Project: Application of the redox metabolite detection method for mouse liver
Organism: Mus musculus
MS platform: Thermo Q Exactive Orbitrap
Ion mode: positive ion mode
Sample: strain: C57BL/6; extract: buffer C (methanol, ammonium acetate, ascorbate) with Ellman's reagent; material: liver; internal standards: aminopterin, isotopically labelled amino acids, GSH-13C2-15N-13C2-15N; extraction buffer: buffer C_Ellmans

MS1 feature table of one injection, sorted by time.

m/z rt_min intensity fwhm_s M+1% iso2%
180.159 0.52 3.8e4 17 - -
129.066 0.52 3.2e4 30 - -
123.067 0.59 4.4e4 29 - -
577.414 0.59 4.2e4 11 - -
708.488 0.59 3.3e4 20 - -
880.825 0.59 3.3e4 12 - -
422.384 0.62 4.8e4 65 - -
203.184 0.64 4.3e4 80 - -
309.227 0.64 4.1e4 89 - -
128.071 0.64 3.5e4 23 - -
183.113 0.64 3.3e4 18 - -
179.064 0.67 4.2e4 75 - -
489.360 0.67 3.8e4 11 - -
533.387 0.67 3.7e4 63 - -
253.180 0.67 3.5e4 62 - -
153.066 0.67 3.3e4 20 - -
444.405 0.67 3.1e4 8 - -
74.114 0.69 4.9e4 9 - -
150.027 0.69 4.3e4 75 - -
185.092 0.69 3.4e4 24 - -
194.175 0.72 4.0e4 12 - -
151.975 0.74 4.6e4 83 - -
580.322 0.74 4.3e4 95 - -
436.304 0.74 4.2e4 30 - -
306.300 0.74 3.4e4 14 - -
248.150 0.77 3.8e4 9 - -
174.992 0.77 3.7e4 62 - -
101.060 0.79 4.0e4 62 - -
233.175 0.82 4.7e4 9 - -
151.112 0.82 4.1e4 59 - -
206.103 0.82 4.0e4 30 - -
142.086 0.82 3.7e4 20 - -
296.045 0.82 3.7e4 65 - -
510.311 0.82 3.5e4 59 - -
308.279 0.82 3.4e4 32 - -
200.165 0.82 3.4e4 6 - -
459.415 0.82 3.3e4 11 - -
588.447 0.84 3.8e4 35 - -
835.757 0.84 3.5e4 56 - -
236.150 0.84 3.0e4 26 - -
183.018 0.87 9.4e4 100 - -
512.416 0.90 5.2e4 81 - -
165.077 0.90 3.7e4 11 - -
155.107 0.92 4.6e4 68 - -
212.024 0.92 4.5e4 86 - -
865.803 0.92 4.4e4 41 - -
400.306 0.92 4.2e4 54 - -
122.096 0.92 3.8e4 15 - -
139.112 0.92 3.6e4 29 - -
229.235 0.92 3.4e4 56 - -
126.091 0.92 3.4e4 24 - -
157.097 0.95 4.4e4 32 - -
169.122 0.95 3.0e4 48 - -
176.118 0.95 2.9e4 12 - -
182.190 0.97 4.5e4 68 - -
185.997 0.97 4.1e4 62 - -
368.962 0.97 4.1e4 62 - -
246.135 0.97 4.0e4 26 - -
244.190 0.97 3.4e4 17 - -
852.798 1.00 7.1e4 91 - -
170.997 1.00 7.1e4 98 - -
188.948 1.00 6.3e4 94 - -
933.865 1.00 4.4e4 66 - -
250.188 1.00 4.3e4 6 - -
251.047 1.00 4.0e4 35 - -
167.118 1.00 3.5e4 6 - -
248.114 1.00 3.5e4 23 - -
496.421 1.00 3.3e4 12 - -
225.196 1.00 3.1e4 14 - -
124.039 1.00 2.9e4 12 - -
192.113 1.02 3.8e4 51 - -
151.012 1.02 3.5e4 39 - -
242.284 1.02 3.3e4 47 - -
137.107 1.05 4.2e4 21 - -
141.091 1.05 3.7e4 60 - -
170.129 1.05 3.3e4 26 - -
570.457 1.07 5.1e4 100 - -
354.285 1.07 5.1e4 92 - -
196.017 1.07 4.4e4 71 - -
232.170 1.07 3.8e4 14 - -
780.706 1.07 3.4e4 42 - -
122.060 1.07 3.1e4 9 - -
337.296 1.07 2.9e4 6 - -
518.432 1.10 6.0e4 91 - -
157.170 1.10 5.4e4 80 - -
214.253 1.10 4.2e4 81 - -
128.071 1.10 3.9e4 23 - -
161.092 1.10 3.9e4 44 - -
155.093 1.10 3.4e4 20 - -
210.124 1.10 3.3e4 59 - -
202.964 1.12 3.9e4 56 - -
185.092 1.12 3.8e4 23 - -
260.150 1.12 3.3e4 23 - -
901.804 1.15 6.2e4 87 - -
907.848 1.15 4.0e4 60 - -
185.013 1.15 4.0e4 63 - -
114.066 1.15 3.7e4 9 - -
194.175 1.15 3.4e4 45 - -
158.190 1.15 3.4e4 11 - -
293.950 1.15 3.1e4 12 - -
